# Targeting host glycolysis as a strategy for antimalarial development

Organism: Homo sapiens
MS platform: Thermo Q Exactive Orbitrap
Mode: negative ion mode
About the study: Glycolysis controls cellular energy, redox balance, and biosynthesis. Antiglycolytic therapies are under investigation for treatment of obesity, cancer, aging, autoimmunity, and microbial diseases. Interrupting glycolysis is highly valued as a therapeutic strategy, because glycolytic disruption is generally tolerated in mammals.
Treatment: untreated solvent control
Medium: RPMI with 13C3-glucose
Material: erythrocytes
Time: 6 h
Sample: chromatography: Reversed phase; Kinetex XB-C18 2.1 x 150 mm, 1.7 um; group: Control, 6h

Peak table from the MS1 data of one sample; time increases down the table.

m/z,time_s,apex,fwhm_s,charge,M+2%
143.081,5,8.5e3,6,-,-
143.008,5,7.7e3,17,-,-
180.049,5,7.2e3,13,-,-
172.957,5,6.8e3,5,-,-
167.056,7,8.1e3,5,-,-
154.995,8,7.9e3,58,-,-
162.099,9,6.0e3,10,-,-
165.029,10,6.8e3,5,-,-
183.004,11,6.9e3,8,-,-
125.070,11,6.1e3,7,-,-
103.029,11,6.0e3,6,-,-
80.000,13,5.7e3,6,-,-
145.050,13,8.4e3,6,-,-
131.089,13,6.8e3,12,-,-
142.974,13,6.6e3,16,-,-
88.010,13,5.7e3,10,-,-
143.990,15,9.2e3,23,-,-
106.979,15,6.6e3,8,-,-
74.031,16,6.9e3,17,-,-
211.133,17,7.8e3,20,-,-
168.077,17,6.5e3,8,-,-
171.065,17,5.7e3,9,-,-
210.921,17,8.8e3,28,-,-
101.005,17,8.8e3,6,-,-
162.102,17,8.6e3,40,-,-
393.962,17,8.3e3,13,-,-
240.081,17,8.3e3,10,-,-
173.081,17,7.6e3,14,-,-
434.266,17,6.6e3,5,-,-
121.050,17,6.5e3,10,-,-
188.971,18,8.7e3,52,-,-
164.070,18,7.6e3,11,-,-
161.063,19,7.8e3,15,-,-
168.065,19,7.3e3,7,-,-
217.853,19,7.2e3,10,-,-
173.055,19,5.9e3,8,-,-
165.029,20,7.2e3,7,-,-
116.042,20,8.7e3,37,-,-
180.077,21,8.3e3,45,-,-
193.061,21,7.4e3,5,-,-
235.961,21,7.1e3,7,-,-
338.988,22,7.4e3,19,-,-
218.958,22,7.1e3,28,-,-
191.073,23,7.0e3,11,-,-
131.008,23,6.4e3,6,-,-
73.039,23,6.2e3,7,-,-
82.016,24,7.2e3,6,-,-
138.038,24,6.2e3,6,-,-
223.028,24,5.2e3,11,-,-
237.974,24,8.2e3,11,-,-
130.058,25,6.2e3,6,-,-
125.070,27,7.8e3,44,-,-
97.028,28,6.5e3,22,-,-
124.002,28,5.8e3,12,-,-
183.004,28,5.7e3,8,-,-
100.022,28,5.7e3,6,-,-
60.017,28,9.6e3,6,-,-
393.962,28,7.2e3,6,-,-
115.021,28,6.8e3,22,-,-
152.967,28,6.7e3,11,-,-
180.049,28,6.2e3,11,-,-
60.007,28,5.7e3,6,-,-
162.099,28,5.6e3,6,-,-
103.029,29,6.7e3,7,-,-
172.957,29,6.2e3,13,-,-
141.010,29,5.4e3,10,-,-
240.081,30,9.5e3,10,-,-
99.055,30,7.1e3,7,-,-
77.011,30,6.6e3,10,-,-
118.049,30,6.6e3,6,-,-
123.044,30,6.6e3,9,-,-
219.098,30,6.0e3,10,-,-
149.023,32,6.6e3,21,-,-
129.065,32,7.6e3,21,-,-
125.023,32,7.5e3,9,-,-
168.065,32,6.9e3,19,-,-
159.065,32,6.6e3,5,-,-
191.073,33,8.0e3,14,-,-
148.039,33,7.5e3,12,-,-
151.014,33,6.7e3,9,-,-
237.972,34,9.0e3,6,-,-
121.050,34,7.1e3,21,-,-
151.061,34,7.0e3,10,-,-
180.058,34,6.6e3,10,-,-
150.001,34,5.8e3,6,-,-
225.087,35,7.7e3,38,-,-
167.056,35,7.3e3,10,-,-
143.081,35,6.5e3,23,-,-
168.077,35,6.3e3,10,-,-
210.060,36,9.0e3,33,-,-
198.051,36,7.4e3,6,-,-
61.988,36,7.0e3,5,-,-
217.853,36,6.6e3,6,-,-
267.065,36,5.7e3,9,-,-
106.979,37,8.3e3,17,-,-
86.000,37,7.2e3,12,-,-
145.050,37,6.5e3,10,-,-
89.924,37,6.5e3,12,-,-
140.081,37,6.0e3,9,-,-
74.031,37,5.9e3,10,-,-
237.974,38,9.9e3,7,-,-
139.022,38,6.0e3,7,-,-
275.966,39,7.6e3,17,-,-
115.021,39,6.7e3,10,-,-
141.010,39,6.0e3,6,-,-
173.046,39,6.0e3,13,-,-
123.038,39,5.8e3,6,-,-
171.065,39,5.2e3,3,-,-
209.057,40,7.7e3,33,-,-
211.133,40,7.4e3,8,-,-
118.931,40,7.0e3,6,-,-
369.925,40,9.4e3,25,-,-
143.008,40,5.9e3,14,-,-
123.030,41,6.0e3,10,-,-
264.160,42,5.9e3,17,-,-
116.049,43,8.3e3,15,-,-
505.988,43,6.4e3,6,-,-
195.076,44,8.0e3,26,-,-
159.101,44,8.6e3,42,-,-
83.021,44,8.1e3,22,-,-
134.023,44,7.4e3,41,-,-
198.051,44,6.2e3,5,-,-
124.002,44,6.1e3,6,-,-
187.071,45,6.5e3,18,-,-
125.023,45,6.2e3,10,-,-
238.912,45,6.0e3,5,-,-
152.967,45,5.5e3,6,-,-
142.974,47,8.0e3,6,-,-
260.104,47,6.5e3,33,-,-
143.081,47,5.9e3,6,-,-
219.006,47,5.6e3,6,-,-
208.061,49,8.3e3,14,-,-
159.014,49,8.0e3,9,-,-
219.098,50,6.8e3,25,-,-
118.931,51,8.5e3,10,-,-
155.070,51,8.2e3,47,-,-
180.058,51,7.4e3,18,-,-
151.061,51,6.5e3,10,-,-
133.013,51,6.4e3,6,-,-
264.160,51,5.7e3,10,-,-
153.040,51,5.7e3,8,-,-
194.988,51,9.7e3,33,-,-
200.173,51,8.4e3,21,-,-
202.025,51,7.8e3,11,-,-
173.081,51,7.7e3,35,-,-
143.990,51,7.6e3,31,-,-
217.853,51,7.3e3,17,-,-
434.265,51,6.2e3,13,-,-
338.988,52,9.5e3,36,-,-
237.973,52,8.5e3,14,-,-
210.921,52,8.5e3,23,-,-
125.927,52,8.0e3,5,-,-
187.133,52,7.2e3,8,-,-
505.987,52,6.9e3,7,-,-
318.974,52,6.8e3,11,-,-
240.081,52,6.6e3,7,-,-
119.945,52,6.4e3,10,-,-
198.051,53,7.7e3,11,-,-
148.024,53,5.7e3,10,-,-
148.039,53,5.6e3,10,-,-
242.220,53,5.1e3,8,-,-
267.065,54,7.0e3,5,-,-
168.077,54,6.5e3,17,-,-
163.050,54,6.0e3,6,-,-
141.054,55,7.8e3,12,-,-
85.011,55,8.0e3,17,-,-
248.960,55,7.8e3,11,-,-
161.063,55,7.3e3,33,-,-
167.081,55,7.1e3,10,-,-
221.060,56,6.1e3,8,-,-
88.047,57,7.9e3,28,-,-
211.133,57,7.3e3,8,-,-
167.056,57,6.9e3,17,-,-
237.978,57,6.8e3,8,-,-
180.049,57,6.7e3,11,-,-
131.089,57,6.1e3,8,-,-
108.027,58,9.5e3,10,-,-
73.039,58,6.7e3,30,-,-
113.053,58,6.6e3,14,-,-
149.023,58,6.3e3,10,-,-
130.058,58,6.2e3,17,-,-
218.958,58,5.4e3,4,-,-
186.051,59,7.0e3,39,-,-
193.061,59,7.0e3,7,-,-
197.092,59,6.4e3,8,-,-
208.061,59,6.3e3,8,-,-
125.023,59,6.3e3,9,-,-
222.120,60,7.7e3,10,-,-
101.006,61,7.6e3,6,-,-
144.040,61,7.3e3,17,-,-
89.924,61,6.9e3,14,-,-
138.037,61,6.6e3,9,-,-
187.071,61,6.3e3,8,-,-
238.119,61,5.6e3,13,-,-
125.927,62,7.1e3,6,-,-
86.000,62,7.1e3,9,-,-
141.010,62,6.2e3,7,-,-
270.942,63,8.7e3,53,-,-
97.028,63,9.1e3,16,-,-
151.061,63,7.0e3,7,-,-
175.961,63,6.3e3,4,-,-
137.045,64,1.0e4,4,-,-
207.105,64,8.8e3,40,-,-
264.952,65,9.0e3,40,-,-
237.018,93,8.7e3,4,-,-
100.932,94,9.7e3,7,-,-
200.173,94,8.3e3,4,-,-
187.071,95,9.2e3,12,-,-
97.028,95,8.8e3,4,-,-
165.066,96,1.0e4,8,-,-
60.987,96,9.9e3,16,-,-
308.072,98,9.4e3,9,-,-
183.102,98,9.1e3,5,-,-
159.101,98,8.0e3,9,-,-
169.122,98,7.9e3,8,-,-
187.108,102,9.3e3,15,-,-
134.060,103,9.1e3,11,-,-
109.998,103,8.7e3,21,-,-
145.086,103,7.7e3,6,-,-
115.030,104,9.4e3,10,-,-
233.867,104,9.4e3,21,-,-
239.087,104,9.3e3,9,-,-
213.925,104,9.2e3,15,-,-
85.011,104,9.1e3,10,-,-
90.932,105,9.6e3,13,-,-
219.175,105,9.2e3,32,-,-
135.055,105,8.9e3,10,-,-
108.027,105,8.9e3,16,-,-
232.997,105,8.6e3,5,-,-
164.034,105,8.1e3,5,-,-
87.035,105,7.4e3,5,-,-
200.103,106,8.5e3,5,-,-
239.103,106,9.9e3,25,-,-
111.007,107,8.7e3,13,-,-
240.081,108,1.0e4,6,-,-
118.049,108,8.4e3,22,-,-
116.042,108,8.4e3,19,-,-
127.997,109,9.6e3,5,-,-
129.065,109,9.3e3,10,-,-
152.070,109,8.9e3,8,-,-
88.047,109,8.3e3,13,-,-
161.063,110,8.5e3,3,-,-
250.144,110,7.9e3,16,-,-
125.070,111,9.1e3,80,-,-
141.010,111,7.8e3,11,-,-
97.028,112,8.6e3,6,-,-
121.050,112,7.9e3,14,-,-
183.102,112,7.8e3,5,-,-
187.071,112,6.5e3,3,-,-
119.008,113,7.1e3,6,-,-
88.010,113,6.8e3,12,-,-
211.133,115,8.2e3,3,-,-
228.204,116,9.0e3,22,-,-
269.248,117,9.4e3,21,-,-
75.026,117,8.1e3,14,-,-
207.967,117,9.7e3,4,-,-
183.102,117,8.1e3,5,-,-
125.927,117,6.6e3,7,-,-
144.040,117,5.9e3,6,-,-
222.120,118,1.0e4,15,-,-
393.962,118,9.1e3,7,-,-
116.919,118,7.9e3,20,-,-
157.011,118,7.4e3,7,-,-
115.021,118,6.7e3,5,-,-
505.988,119,9.3e3,9,-,-
250.144,119,8.7e3,13,-,-
127.997,119,7.7e3,8,-,-
213.925,119,7.3e3,5,-,-
82.016,119,6.6e3,8,-,-
130.094,119,6.4e3,16,-,-
173.081,121,9.6e3,26,-,-
240.081,121,8.5e3,9,-,-
434.266,121,8.2e3,14,-,-
167.056,121,7.9e3,8,-,-
187.096,121,7.8e3,10,-,-
183.040,121,6.1e3,10,-,-
113.053,123,1.0e4,14,-,-
125.023,123,8.4e3,31,-,-
233.867,123,8.0e3,7,-,-
107.016,125,6.2e3,7,-,-
151.061,125,7.8e3,13,-,-
161.063,125,6.8e3,19,-,-
197.092,125,6.4e3,6,-,-
106.917,126,8.0e3,22,-,-
194.988,126,7.8e3,59,-,-
121.050,126,7.5e3,8,-,-
143.081,126,6.8e3,22,-,-
267.065,127,7.8e3,29,-,-
191.073,127,6.4e3,7,-,-
187.071,129,8.1e3,26,-,-
145.050,129,8.0e3,13,-,-
115.002,129,7.2e3,11,-,-
178.050,129,6.6e3,12,-,-
285.083,129,6.3e3,9,-,-
283.028,131,5.9e3,13,-,-
434.266,132,7.9e3,5,-,-
88.047,132,7.4e3,27,-,-
264.160,133,8.7e3,9,-,-
214.905,133,6.2e3,20,-,-
118.931,133,7.6e3,39,-,-
195.077,133,6.5e3,8,-,-
141.010,133,6.4e3,10,-,-
169.122,134,6.9e3,15,-,-
172.097,134,6.8e3,8,-,-
219.007,135,7.6e3,21,-,-
75.034,135,7.0e3,16,-,-
185.081,136,8.9e3,31,-,-
147.967,136,7.5e3,17,-,-
116.919,136,7.2e3,9,-,-
197.092,136,7.2e3,12,-,-
157.993,136,6.4e3,8,-,-
117.995,136,5.7e3,11,-,-
109.022,137,8.2e3,16,-,-
77.011,137,7.2e3,13,-,-
213.149,137,7.2e3,10,-,-
167.056,137,6.9e3,14,-,-
138.038,137,6.8e3,8,-,-
222.120,137,9.3e3,22,-,-
338.060,137,6.9e3,12,-,-
186.051,137,6.3e3,9,-,-
219.175,138,8.9e3,12,-,-
173.117,138,8.0e3,8,-,-
210.921,138,6.9e3,7,-,-
184.035,138,6.5e3,10,-,-
118.049,139,7.7e3,10,-,-
143.081,141,6.0e3,6,-,-
106.979,142,8.9e3,32,-,-
151.061,142,7.8e3,34,-,-
74.031,142,7.4e3,9,-,-
116.042,143,7.8e3,22,-,-
129.065,144,7.3e3,18,-,-
168.077,144,6.8e3,18,-,-
165.029,144,6.7e3,6,-,-
185.056,144,5.8e3,13,-,-
142.013,145,7.0e3,19,-,-
94.039,145,7.0e3,18,-,-
183.138,145,6.8e3,7,-,-
111.007,147,8.7e3,44,-,-
190.949,147,8.5e3,38,-,-
125.927,147,8.2e3,28,-,-
106.917,147,8.0e3,12,-,-
115.021,147,7.8e3,15,-,-
163.039,147,7.6e3,10,-,-
130.094,147,7.5e3,13,-,-
187.096,147,7.2e3,18,-,-
80.000,147,7.1e3,6,-,-
178.050,147,7.1e3,12,-,-
264.160,147,7.0e3,18,-,-
88.010,147,6.9e3,25,-,-
270.942,147,6.8e3,27,-,-
123.038,147,6.7e3,8,-,-
107.016,147,6.6e3,16,-,-
87.035,147,6.5e3,8,-,-
237.973,148,8.9e3,7,-,-
124.002,149,7.2e3,4,-,-
121.050,149,6.8e3,10,-,-
207.967,150,9.0e3,5,-,-
138.037,151,7.6e3,12,-,-
69.010,151,7.0e3,11,-,-
250.144,152,9.0e3,29,-,-
219.175,152,8.1e3,18,-,-
338.059,153,9.1e3,6,-,-
131.008,153,6.3e3,5,-,-
109.022,153,8.4e3,26,-,-
178.043,154,9.0e3,62,-,-
173.117,154,8.8e3,14,-,-
116.919,154,8.4e3,13,-,-
73.039,154,7.6e3,6,-,-
369.925,155,6.4e3,6,-,-
260.104,155,6.3e3,4,-,-
434.265,156,8.5e3,9,-,-
158.988,156,7.1e3,8,-,-
171.065,156,6.0e3,7,-,-
161.011,157,7.9e3,14,-,-
75.035,157,6.4e3,10,-,-
143.008,158,7.4e3,10,-,-
148.024,159,6.7e3,10,-,-
235.046,159,6.3e3,4,-,-
254.958,160,8.0e3,19,-,-
242.220,160,7.3e3,6,-,-
183.040,160,7.1e3,7,-,-
219.007,160,7.0e3,17,-,-
169.122,160,6.9e3,10,-,-
195.076,160,6.5e3,26,-,-
162.099,160,6.1e3,5,-,-
172.957,161,7.5e3,7,-,-
141.010,161,6.8e3,20,-,-
115.021,161,7.8e3,14,-,-
116.931,161,6.7e3,5,-,-
80.000,161,6.4e3,19,-,-
171.047,162,1.0e4,44,-,-
86.000,162,7.9e3,35,-,-
191.073,163,5.7e3,6,-,-
106.979,164,7.0e3,16,-,-
161.063,164,6.9e3,10,-,-
123.038,165,6.7e3,9,-,-
125.023,165,6.6e3,12,-,-
173.046,165,6.1e3,6,-,-
173.056,165,6.6e3,6,-,-
116.919,165,6.4e3,6,-,-
